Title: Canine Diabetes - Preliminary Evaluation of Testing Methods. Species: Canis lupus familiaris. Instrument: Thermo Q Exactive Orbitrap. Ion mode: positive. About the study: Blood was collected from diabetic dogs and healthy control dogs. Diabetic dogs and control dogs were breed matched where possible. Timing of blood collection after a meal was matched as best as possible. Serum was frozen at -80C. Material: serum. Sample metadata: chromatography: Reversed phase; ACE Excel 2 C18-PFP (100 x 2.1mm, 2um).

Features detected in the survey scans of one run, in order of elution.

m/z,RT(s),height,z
89.5066,977,4.3e5,-
81.5204,977,2.0e5,-
283.2816,977,2.3e5,-
91.0081,977,2.7e5,-
110.0714,978,9.1e5,-
113.0705,978,8.1e5,-
128.1180,978,3.4e5,-
140.0816,978,3.0e5,-
126.1025,978,2.7e5,-
128.0818,978,1.8e5,-
99.0552,978,6.4e5,-
81.0447,978,4.9e5,-
103.0864,978,3.2e5,-
87.0916,979,2.2e5,-
90.5043,980,4.4e5,-
128.1180,980,3.5e5,-
103.0864,980,3.2e5,-
423.2500,980,2.4e5,-
270.2290,980,2.5e5,-
92.5031,980,3.1e5,-
111.0532,981,2.3e5,-
81.5204,981,1.8e5,-
269.2256,981,1.2e6,-
74.0600,981,3.1e5,-
84.0637,982,5.6e5,-
128.1180,982,4.1e5,-
140.0816,982,2.3e5,-
70.9910,983,2.1e5,-
91.0084,983,3.8e5,-
92.5031,983,3.2e5,-
74.0600,984,3.0e5,-
89.5066,984,3.9e5,-
85.0760,984,1.3e6,1
103.0864,985,2.8e5,-
126.1025,985,2.6e5,-
111.0536,985,1.8e5,-
114.0163,985,1.0e6,-
89.0081,985,3.8e5,-
113.0705,985,7.2e5,-
81.5203,985,1.9e5,-
